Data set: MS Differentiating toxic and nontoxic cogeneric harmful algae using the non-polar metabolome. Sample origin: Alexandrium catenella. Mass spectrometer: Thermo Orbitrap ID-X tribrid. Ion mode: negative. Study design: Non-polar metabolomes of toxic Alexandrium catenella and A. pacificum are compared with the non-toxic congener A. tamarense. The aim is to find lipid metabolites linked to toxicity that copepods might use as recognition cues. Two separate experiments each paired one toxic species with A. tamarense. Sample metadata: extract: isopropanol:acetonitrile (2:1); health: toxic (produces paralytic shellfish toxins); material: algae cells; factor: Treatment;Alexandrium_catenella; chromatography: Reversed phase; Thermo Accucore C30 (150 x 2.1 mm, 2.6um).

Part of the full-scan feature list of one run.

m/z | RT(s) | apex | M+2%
423.291 | 129 | 2.4e5 | -
833.437 | 129 | 2.2e5 | -
719.140 | 129 | 1.4e5 | -
411.348 | 129 | 1.3e5 | -
962.564 | 129 | 1.1e5 | -
854.543 | 129 | 1.0e5 | -
959.502 | 129 | 1.0e5 | -
669.184 | 129 | 9.6e4 | -
906.559 | 129 | 9.1e4 | -
241.011 | 129 | 9.0e4 | -
413.210 | 129 | 7.5e4 | -
720.352 | 129 | 2.4e5 | -
1305.711 | 129 | 2.3e5 | 54
173.435 | 129 | 1.4e5 | -
749.425 | 129 | 1.4e5 | -
691.427 | 129 | 1.4e5 | -
409.332 | 129 | 1.3e5 | -
665.403 | 129 | 9.4e4 | -
268.986 | 129 | 8.9e4 | -
678.443 | 129 | 8.3e4 | -
599.013 | 129 | 7.3e4 | -
862.533 | 130 | 2.3e5 | -
1067.544 | 130 | 1.1e5 | -
583.038 | 130 | 8.7e4 | -
356.998 | 130 | 8.4e4 | -
351.008 | 130 | 7.7e4 | -
736.464 | 130 | 7.1e4 | -
395.247 | 130 | 3.8e5 | -
866.510 | 130 | 2.9e5 | -
564.345 | 130 | 1.9e5 | -
903.440 | 130 | 1.5e5 | -
966.541 | 130 | 1.4e5 | -
686.448 | 130 | 8.5e4 | -
377.237 | 130 | 8.5e4 | -
880.435 | 130 | 7.1e4 | -
271.228 | 131 | 2.6e5 | -
918.990 | 131 | 2.5e5 | -
757.438 | 131 | 1.9e5 | -
399.254 | 131 | 1.3e5 | -
799.428 | 131 | 1.1e5 | -
605.315 | 131 | 9.8e4 | -
866.564 | 131 | 9.3e4 | -
557.334 | 131 | 8.2e4 | -
368.267 | 131 | 8.0e4 | -
319.002 | 131 | 7.5e4 | -
611.033 | 131 | 7.5e4 | -
745.384 | 131 | 7.3e4 | -
961.517 | 131 | 2.2e5 | -
620.401 | 131 | 1.7e5 | -
367.264 | 131 | 1.5e5 | -
755.426 | 131 | 1.4e5 | -
815.405 | 131 | 1.4e5 | -
863.536 | 131 | 1.2e5 | -
674.412 | 131 | 1.2e5 | -
437.023 | 131 | 1.1e5 | -
368.999 | 131 | 9.5e4 | -
1039.092 | 131 | 9.3e4 | -
787.428 | 131 | 9.1e4 | -
419.032 | 131 | 9.0e4 | -
700.428 | 131 | 8.4e4 | -
881.494 | 131 | 8.3e4 | -
242.987 | 131 | 8.1e4 | -
417.017 | 131 | 7.5e4 | -
218.989 | 131 | 7.4e4 | -
403.001 | 131 | 7.2e4 | -
739.431 | 132 | 3.5e5 | -
439.274 | 132 | 3.0e5 | -
935.484 | 132 | 2.9e5 | -
769.415 | 132 | 2.9e5 | -
369.207 | 132 | 2.5e5 | -
413.339 | 132 | 1.4e5 | -
500.360 | 132 | 1.2e5 | -
691.398 | 132 | 1.2e5 | -
628.368 | 132 | 1.1e5 | -
459.312 | 132 | 1.0e5 | -
562.323 | 132 | 1.0e5 | -
877.461 | 132 | 8.8e4 | -
783.454 | 132 | 8.8e4 | -
449.023 | 132 | 8.7e4 | -
250.995 | 132 | 8.6e4 | -
247.000 | 132 | 7.5e4 | -
521.361 | 133 | 1.5e5 | -
441.301 | 133 | 1.5e5 | -
828.548 | 133 | 1.4e5 | -
483.301 | 133 | 1.4e5 | -
537.018 | 133 | 9.5e4 | -
601.029 | 133 | 8.8e4 | -
1075.510 | 133 | 8.1e4 | -
415.021 | 133 | 7.5e4 | -
863.483 | 133 | 4.1e5 | -
489.278 | 133 | 3.0e5 | -
803.426 | 133 | 2.6e5 | -
864.548 | 133 | 1.7e5 | -
903.475 | 133 | 1.4e5 | -
1010.532 | 133 | 1.3e5 | -
527.327 | 133 | 1.1e5 | -
893.494 | 133 | 8.8e4 | -
939.585 | 133 | 8.4e4 | -
631.331 | 133 | 8.4e4 | -
451.002 | 133 | 8.2e4 | -
980.575 | 133 | 8.2e4 | -
689.412 | 133 | 7.9e4 | -
429.265 | 134 | 1.6e5 | -
855.478 | 134 | 1.0e5 | -
276.992 | 134 | 9.8e4 | -
818.947 | 134 | 9.8e4 | -
497.328 | 134 | 8.7e4 | -
1765.951 | 134 | 8.0e4 | -
353.004 | 134 | 7.6e4 | -
401.005 | 134 | 7.4e4 | -
775.431 | 134 | 7.4e4 | -
236.996 | 134 | 7.2e4 | -
383.259 | 134 | 2.9e5 | -
520.387 | 134 | 2.8e5 | -
493.358 | 134 | 2.2e5 | -
365.236 | 134 | 2.1e5 | -
747.289 | 134 | 1.5e5 | -
1053.107 | 134 | 1.4e5 | -
355.019 | 134 | 1.3e5 | -
1265.983 | 134 | 1.3e5 | -
748.431 | 134 | 1.2e5 | -
467.375 | 134 | 1.2e5 | -
226.995 | 134 | 1.1e5 | -
907.510 | 134 | 1.0e5 | -
387.026 | 134 | 9.3e4 | -
924.570 | 134 | 8.7e4 | -
563.015 | 134 | 8.1e4 | -
209.004 | 134 | 7.8e4 | -
495.029 | 134 | 7.5e4 | -
336.993 | 134 | 7.1e4 | -
818.543 | 135 | 3.9e5 | 19
957.431 | 135 | 3.7e5 | -
911.442 | 135 | 3.2e5 | -
737.415 | 135 | 2.9e5 | -
727.226 | 135 | 2.8e5 | -
895.447 | 135 | 2.3e5 | -
239.060 | 135 | 2.2e5 | -
1379.811 | 135 | 2.1e5 | 36
581.140 | 135 | 1.9e5 | -
893.431 | 135 | 1.7e5 | -
192.989 | 135 | 1.3e5 | -
942.440 | 135 | 1.2e5 | -
939.130 | 135 | 1.0e5 | -
313.079 | 135 | 9.4e4 | -
964.580 | 135 | 9.3e4 | -
699.195 | 135 | 9.2e4 | -
926.531 | 135 | 9.1e4 | -
865.551 | 135 | 9.0e4 | -
926.601 | 135 | 8.8e4 | -
1666.961 | 135 | 8.5e4 | -
569.022 | 135 | 8.5e4 | -
842.528 | 135 | 8.3e4 | -
248.996 | 135 | 8.1e4 | -
223.029 | 135 | 7.9e4 | -
1059.516 | 135 | 7.9e4 | -
905.492 | 135 | 7.7e4 | -
900.465 | 135 | 7.3e4 | -
481.013 | 135 | 7.3e4 | -
335.013 | 135 | 7.2e4 | -
370.994 | 135 | 7.1e4 | -
350.988 | 135 | 7.1e4 | -
354.220 | 135 | 7.0e4 | -
817.430 | 135 | 1.7e5 | 40
724.464 | 135 | 1.5e5 | -
782.470 | 135 | 1.5e5 | -
659.401 | 135 | 1.2e5 | -
670.417 | 135 | 1.2e5 | -
710.448 | 135 | 1.2e5 | -
815.415 | 135 | 1.1e5 | -
1015.528 | 135 | 9.9e4 | -
720.490 | 136 | 4.3e5 | -
833.425 | 136 | 2.5e5 | 39
939.421 | 136 | 1.6e5 | -
800.532 | 136 | 1.3e5 | -
449.007 | 136 | 7.7e4 | -
565.011 | 136 | 7.5e4 | -
801.493 | 136 | 7.2e4 | -
759.924 | 136 | 2.6e5 | -
1033.538 | 136 | 2.5e5 | -
439.380 | 136 | 2.5e5 | -
941.436 | 136 | 1.8e5 | -
345.104 | 136 | 1.6e5 | -
797.449 | 136 | 1.5e5 | -
685.417 | 136 | 1.2e5 | -
1025.489 | 136 | 1.0e5 | -
901.479 | 136 | 9.8e4 | -
944.552 | 136 | 9.1e4 | -
1534.880 | 136 | 8.1e4 | -
769.915 | 136 | 7.6e4 | -
501.036 | 136 | 7.5e4 | -
271.228 | 137 | 3.3e5 | -
665.412 | 137 | 2.6e5 | -
916.511 | 137 | 1.7e5 | -
285.244 | 137 | 1.0e5 | -
726.480 | 137 | 9.0e4 | -
622.417 | 137 | 7.4e4 | -
409.263 | 138 | 1.8e5 | -
977.600 | 138 | 1.7e5 | -
471.381 | 138 | 1.3e5 | -
1103.542 | 138 | 8.9e4 | -
